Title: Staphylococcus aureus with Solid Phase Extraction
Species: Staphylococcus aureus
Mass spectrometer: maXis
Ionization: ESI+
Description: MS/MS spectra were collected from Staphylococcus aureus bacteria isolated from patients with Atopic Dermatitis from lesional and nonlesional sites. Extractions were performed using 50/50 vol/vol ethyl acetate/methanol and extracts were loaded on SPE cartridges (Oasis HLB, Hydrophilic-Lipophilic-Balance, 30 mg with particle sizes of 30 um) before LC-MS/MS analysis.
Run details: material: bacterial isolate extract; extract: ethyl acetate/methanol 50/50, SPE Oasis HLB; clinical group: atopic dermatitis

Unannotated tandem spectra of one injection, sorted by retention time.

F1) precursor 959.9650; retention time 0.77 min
peakList <- data.frame(MZ = c(452.923, 460.876, 564.973, 677.981, 802.782, 805.998, 892.787, 931.009, 957.989, 959.975),
  intensity = c(9, 4, 4, 2, 3, 2, 4, 6, 15, 100))

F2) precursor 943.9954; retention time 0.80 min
peakList <- data.frame(MZ = c(227.085, 400.959, 433.948, 656.878, 677.973, 690.789, 733.924, 857.305, 902.962, 943.984),
  intensity = c(7, 11, 11, 7, 14, 9, 8, 8, 8, 100))

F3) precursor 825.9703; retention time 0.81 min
peakList <- data.frame(MZ = c(245.895, 246.913, 247.886, 263.902, 266.894, 317.893, 469.921, 472.927, 622.013, 825.971),
  intensity = c(20, 12, 20, 10, 12, 11, 9, 11, 9, 100))

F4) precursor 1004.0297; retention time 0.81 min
peakList <- data.frame(MZ = c(276.923, 545.963, 718.194, 835.740, 893.101, 943.790, 943.906, 944.000, 944.992, 946.007),
  intensity = c(15, 6, 12, 6, 5, 6, 9, 100, 43, 23))

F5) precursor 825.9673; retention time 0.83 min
peakList <- data.frame(MZ = c(188.065, 248.889, 299.923, 393.099, 415.985, 493.941, 693.919, 693.954, 694.972, 825.971),
  intensity = c(14, 15, 13, 16, 12, 14, 16, 13, 18, 100))

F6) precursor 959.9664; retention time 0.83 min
peakList <- data.frame(MZ = c(433.020, 486.929, 566.918, 575.725, 622.037, 677.984, 786.885, 902.994, 957.982, 959.975),
  intensity = c(19, 14, 15, 24, 11, 17, 9, 19, 9, 100))

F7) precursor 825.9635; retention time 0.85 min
peakList <- data.frame(MZ = c(179.044, 205.093, 214.924, 262.894, 263.901, 270.103, 274.913, 321.931, 337.895, 825.966),
  intensity = c(9, 12, 10, 11, 11, 8, 10, 9, 11, 100))

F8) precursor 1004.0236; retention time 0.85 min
peakList <- data.frame(MZ = c(108.039, 249.063, 336.871, 520.822, 657.974, 789.987, 943.989, 944.992, 945.994, 949.554),
  intensity = c(6, 5, 7, 4, 5, 4, 100, 41, 12, 8))

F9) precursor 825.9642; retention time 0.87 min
peakList <- data.frame(MZ = c(228.907, 245.894, 263.895, 285.004, 337.901, 358.903, 494.668, 622.010, 694.932, 825.965),
  intensity = c(8, 11, 8, 8, 8, 7, 9, 8, 7, 100))

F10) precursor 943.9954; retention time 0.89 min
peakList <- data.frame(MZ = c(303.890, 413.020, 436.698, 553.946, 622.924, 657.972, 752.659, 794.575, 891.970, 943.990),
  intensity = c(3, 6, 5, 2, 4, 4, 2, 2, 2, 100))

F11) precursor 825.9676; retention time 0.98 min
peakList <- data.frame(MZ = c(205.093, 245.933, 252.947, 265.909, 266.880, 321.923, 337.912, 431.952, 693.947, 825.964),
  intensity = c(7, 12, 6, 7, 10, 6, 8, 6, 7, 100))

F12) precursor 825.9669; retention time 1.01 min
peakList <- data.frame(MZ = c(236.963, 244.877, 247.932, 356.913, 469.938, 471.924, 512.680, 693.943, 695.960, 825.966),
  intensity = c(9, 8, 8, 8, 10, 7, 7, 9, 9, 100))

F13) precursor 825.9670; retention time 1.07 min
peakList <- data.frame(MZ = c(205.093, 266.877, 295.881, 337.906, 461.948, 581.931, 622.027, 693.939, 822.015, 825.969),
  intensity = c(9, 13, 8, 18, 10, 20, 12, 17, 9, 100))

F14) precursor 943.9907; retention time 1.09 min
peakList <- data.frame(MZ = c(329.973, 368.450, 424.343, 474.806, 565.960, 807.995, 901.998, 903.000, 941.032, 943.989),
  intensity = c(8, 8, 13, 7, 8, 8, 12, 10, 7, 100))

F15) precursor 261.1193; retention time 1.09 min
peakList <- data.frame(MZ = c(98.109, 164.934, 197.125, 219.028, 233.132, 261.122),
  intensity = c(23, 19, 17, 19, 17, 100))

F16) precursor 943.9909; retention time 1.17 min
peakList <- data.frame(MZ = c(256.937, 433.948, 461.993, 565.969, 586.164, 739.859, 770.938, 902.003, 902.073, 943.998),
  intensity = c(4, 5, 5, 4, 4, 5, 5, 4, 4, 100))

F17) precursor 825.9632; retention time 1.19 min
peakList <- data.frame(MZ = c(229.935, 263.901, 289.928, 299.936, 319.938, 357.894, 597.944, 693.952, 823.042, 825.961),
  intensity = c(11, 6, 7, 10, 6, 7, 7, 7, 7, 100))

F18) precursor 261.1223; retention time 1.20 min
peakList <- data.frame(MZ = c(219.104, 261.125),
  intensity = c(11, 100))

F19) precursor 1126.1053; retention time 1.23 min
peakList <- data.frame(MZ = c(188.069, 189.073, 205.096, 206.094, 207.113, 209.108, 747.025, 818.876, 922.010, 922.999),
  intensity = c(72, 17, 100, 14, 7, 8, 11, 8, 32, 10))

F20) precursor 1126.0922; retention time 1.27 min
peakList <- data.frame(MZ = c(132.081, 159.088, 188.069, 205.097, 206.102, 250.924, 789.983, 922.002, 923.001, 1019.822),
  intensity = c(6, 5, 49, 100, 10, 5, 7, 34, 6, 6))

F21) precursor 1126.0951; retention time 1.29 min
peakList <- data.frame(MZ = c(159.089, 188.071, 189.054, 205.039, 205.067, 205.095, 206.096, 276.130, 922.009, 923.021),
  intensity = c(8, 45, 6, 6, 10, 100, 12, 5, 29, 6))

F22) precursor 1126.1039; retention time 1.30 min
peakList <- data.frame(MZ = c(170.058, 188.048, 188.071, 205.097, 206.091, 565.945, 789.978, 922.006, 923.001, 923.047),
  intensity = c(5, 8, 41, 100, 8, 5, 7, 19, 7, 5))

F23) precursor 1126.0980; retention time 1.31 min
peakList <- data.frame(MZ = c(188.069, 203.021, 205.055, 205.097, 206.100, 209.075, 209.107, 921.926, 921.994, 922.991),
  intensity = c(53, 5, 5, 100, 22, 6, 4, 5, 19, 6))

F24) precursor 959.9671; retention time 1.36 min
peakList <- data.frame(MZ = c(335.914, 457.962, 565.956, 597.966, 706.919, 806.007, 940.934, 942.002, 958.003, 959.963),
  intensity = c(17, 22, 16, 18, 19, 14, 17, 14, 47, 100))

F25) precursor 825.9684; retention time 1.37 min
peakList <- data.frame(MZ = c(245.892, 335.906, 337.899, 449.918, 450.900, 581.934, 583.923, 622.012, 821.966, 825.966),
  intensity = c(44, 16, 21, 20, 17, 69, 43, 29, 16, 100))

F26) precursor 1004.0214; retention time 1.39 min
peakList <- data.frame(MZ = c(227.081, 250.078, 326.999, 345.832, 510.508, 677.980, 789.999, 943.990, 945.003, 946.000),
  intensity = c(7, 3, 3, 3, 3, 3, 4, 100, 13, 3))

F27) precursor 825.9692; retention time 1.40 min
peakList <- data.frame(MZ = c(188.066, 245.867, 245.892, 338.911, 469.920, 541.963, 581.927, 622.039, 822.053, 825.966),
  intensity = c(13, 10, 17, 11, 9, 10, 11, 11, 10, 100))

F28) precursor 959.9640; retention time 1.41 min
peakList <- data.frame(MZ = c(238.953, 262.974, 341.957, 480.503, 656.106, 693.963, 825.953, 901.985, 957.972, 959.965),
  intensity = c(13, 14, 14, 18, 13, 12, 16, 16, 19, 100))

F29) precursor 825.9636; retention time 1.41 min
peakList <- data.frame(MZ = c(230.920, 245.884, 263.867, 299.924, 345.962, 561.928, 581.934, 622.024, 693.920, 825.960),
  intensity = c(14, 26, 14, 14, 15, 17, 29, 49, 16, 100))

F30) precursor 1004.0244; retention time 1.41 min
peakList <- data.frame(MZ = c(175.989, 563.089, 644.640, 706.949, 781.023, 889.148, 943.946, 943.997, 944.081, 944.999),
  intensity = c(8, 5, 5, 6, 6, 9, 37, 100, 8, 32))

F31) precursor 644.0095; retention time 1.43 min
peakList <- data.frame(MZ = c(380.052, 472.706, 561.996, 644.008),
  intensity = c(4, 9, 12, 100))

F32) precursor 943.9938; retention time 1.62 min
peakList <- data.frame(MZ = c(412.130, 568.624, 678.981, 734.861, 902.982, 940.984, 941.470, 943.997),
  intensity = c(4, 2, 3, 2, 4, 13, 6, 100))

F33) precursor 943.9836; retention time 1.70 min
peakList <- data.frame(MZ = c(301.945, 431.946, 451.488, 453.967, 454.937, 554.023, 565.973, 789.993, 901.999, 943.991),
  intensity = c(8, 8, 12, 7, 4, 5, 7, 15, 12, 100))

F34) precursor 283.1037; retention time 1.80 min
peakList <- data.frame(MZ = c(99.978, 121.096, 137.134, 139.109, 243.229, 248.248, 259.119, 266.267),
  intensity = c(30, 96, 78, 56, 100, 64, 98, 76))

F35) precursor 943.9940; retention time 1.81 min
peakList <- data.frame(MZ = c(116.111, 381.097, 391.733, 480.491, 546.074, 633.826, 667.009, 853.912, 941.527, 943.987),
  intensity = c(5, 4, 4, 5, 3, 5, 4, 4, 6, 100))

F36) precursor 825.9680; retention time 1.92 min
peakList <- data.frame(MZ = c(186.009, 265.896, 266.890, 268.867, 339.908, 543.968, 581.942, 583.942, 693.964, 825.967),
  intensity = c(9, 16, 13, 8, 9, 9, 36, 10, 12, 100))

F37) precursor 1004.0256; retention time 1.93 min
peakList <- data.frame(MZ = c(177.013, 200.126, 232.854, 267.115, 441.015, 771.154, 943.900, 944.007, 944.968, 945.023),
  intensity = c(11, 11, 14, 13, 12, 15, 12, 100, 21, 20))

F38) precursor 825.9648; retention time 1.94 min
peakList <- data.frame(MZ = c(228.915, 245.884, 263.909, 407.899, 562.923, 581.931, 643.979, 693.936, 695.971, 825.962),
  intensity = c(7, 10, 9, 8, 7, 7, 6, 7, 11, 100))

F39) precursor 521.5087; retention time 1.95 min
peakList <- data.frame(MZ = c(175.982, 229.927, 247.936, 253.071, 261.122, 262.131, 264.113, 391.929, 433.909, 458.175),
  intensity = c(16, 30, 17, 19, 100, 18, 23, 30, 12, 9))

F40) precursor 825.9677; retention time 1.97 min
peakList <- data.frame(MZ = c(229.916, 261.917, 263.902, 276.908, 407.988, 474.931, 523.213, 561.922, 581.931, 825.967),
  intensity = c(10, 10, 15, 16, 9, 11, 9, 9, 16, 100))

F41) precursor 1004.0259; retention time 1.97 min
peakList <- data.frame(MZ = c(205.003, 284.122, 543.215, 615.038, 711.136, 789.970, 902.015, 943.996, 944.938, 945.007),
  intensity = c(8, 12, 7, 7, 7, 7, 9, 100, 10, 21))

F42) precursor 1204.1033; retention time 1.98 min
peakList <- data.frame(MZ = c(279.093, 283.106, 284.111, 357.231, 491.885, 643.511, 943.991, 944.998, 971.912),
  intensity = c(5, 92, 13, 4, 3, 4, 100, 22, 2))

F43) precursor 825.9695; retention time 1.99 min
peakList <- data.frame(MZ = c(243.902, 270.149, 275.908, 321.227, 357.926, 488.022, 495.030, 507.268, 693.960, 825.971),
  intensity = c(11, 15, 12, 11, 12, 12, 12, 11, 14, 100))

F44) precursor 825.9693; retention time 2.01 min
peakList <- data.frame(MZ = c(265.898, 320.953, 324.927, 449.923, 545.961, 584.239, 693.941, 711.958, 822.016, 825.979),
  intensity = c(33, 12, 12, 15, 13, 14, 31, 17, 13, 100))

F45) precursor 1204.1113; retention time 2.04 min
peakList <- data.frame(MZ = c(283.105, 284.103, 617.030, 623.422, 922.006, 943.897, 943.990, 944.943, 944.990, 1005.965),
  intensity = c(86, 19, 11, 12, 8, 10, 100, 10, 11, 9))

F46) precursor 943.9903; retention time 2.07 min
peakList <- data.frame(MZ = c(339.096, 361.188, 431.960, 492.112, 554.962, 601.923, 677.722, 768.120, 789.976, 943.982),
  intensity = c(3, 3, 3, 8, 5, 3, 3, 3, 6, 100))

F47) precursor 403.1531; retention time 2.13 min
peakList <- data.frame(MZ = c(91.035, 136.061, 159.087, 240.138, 244.066, 244.134, 355.212, 361.168, 383.106, 403.151),
  intensity = c(12, 12, 12, 12, 18, 22, 14, 11, 11, 100))

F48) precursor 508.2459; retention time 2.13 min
peakList <- data.frame(MZ = c(110.070, 144.044, 227.109, 337.176, 378.898, 392.100, 393.185, 398.215, 421.260, 508.245),
  intensity = c(31, 15, 35, 13, 13, 18, 11, 8, 16, 100))

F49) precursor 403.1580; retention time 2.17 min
peakList <- data.frame(MZ = c(129.098, 136.062, 147.043, 219.155, 228.111, 244.128, 292.123, 330.071, 331.001, 403.161),
  intensity = c(14, 18, 15, 18, 22, 100, 14, 15, 13, 87))

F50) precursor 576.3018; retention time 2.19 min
peakList <- data.frame(MZ = c(217.117, 235.131, 249.097, 266.122, 314.168, 315.168, 339.217, 356.188, 363.166, 576.303),
  intensity = c(73, 17, 21, 42, 100, 30, 21, 19, 25, 55))

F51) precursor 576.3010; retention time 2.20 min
peakList <- data.frame(MZ = c(217.117, 229.159, 235.113, 266.124, 300.144, 314.170, 429.206, 472.249, 476.254, 576.303),
  intensity = c(39, 20, 22, 41, 21, 100, 18, 18, 17, 34))

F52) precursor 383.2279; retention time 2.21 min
peakList <- data.frame(MZ = c(110.070, 208.106, 217.120, 229.154, 235.119, 248.105, 266.126, 286.174, 314.173, 383.227),
  intensity = c(81, 50, 100, 51, 77, 44, 78, 56, 50, 69))

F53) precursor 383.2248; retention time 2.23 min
peakList <- data.frame(MZ = c(101.069, 183.147, 217.119, 235.120, 266.127, 296.165, 297.155, 314.180, 380.203, 383.227),
  intensity = c(64, 28, 100, 30, 78, 21, 25, 54, 33, 76))

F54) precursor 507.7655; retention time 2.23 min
peakList <- data.frame(MZ = c(208.100, 266.123, 275.030, 302.161, 314.166, 340.209, 346.144, 363.181, 473.209, 473.240),
  intensity = c(24, 18, 20, 27, 100, 19, 39, 24, 35, 40))

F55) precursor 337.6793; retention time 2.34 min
peakList <- data.frame(MZ = c(130.053, 143.118, 144.133, 171.114, 172.111, 227.098, 233.097, 233.130, 244.125, 261.121),
  intensity = c(29, 97, 27, 66, 33, 23, 29, 52, 100, 45))

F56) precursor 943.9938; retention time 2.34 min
peakList <- data.frame(MZ = c(235.969, 246.934, 256.111, 401.028, 426.200, 545.945, 678.985, 729.313, 771.945, 943.998),
  intensity = c(11, 6, 8, 7, 8, 9, 6, 8, 8, 100))

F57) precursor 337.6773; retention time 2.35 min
peakList <- data.frame(MZ = c(124.074, 126.056, 143.114, 144.119, 227.100, 233.139, 244.127, 245.138, 289.876, 331.119),
  intensity = c(18, 15, 29, 17, 13, 15, 100, 24, 18, 15))

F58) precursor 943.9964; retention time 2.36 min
peakList <- data.frame(MZ = c(227.086, 321.211, 351.122, 351.171, 415.879, 441.963, 527.998, 769.975, 789.989, 944.003),
  intensity = c(10, 6, 7, 7, 11, 6, 6, 6, 6, 100))

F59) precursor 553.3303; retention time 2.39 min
peakList <- data.frame(MZ = c(147.078, 148.066, 211.146, 227.095, 244.132, 245.106, 246.087, 302.158, 339.218, 343.121),
  intensity = c(25, 18, 20, 21, 100, 48, 20, 19, 31, 19))

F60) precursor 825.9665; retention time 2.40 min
peakList <- data.frame(MZ = c(83.018, 249.132, 250.916, 339.894, 358.901, 471.944, 561.928, 581.930, 696.986, 825.965),
  intensity = c(6, 6, 8, 7, 6, 7, 6, 6, 5, 100))
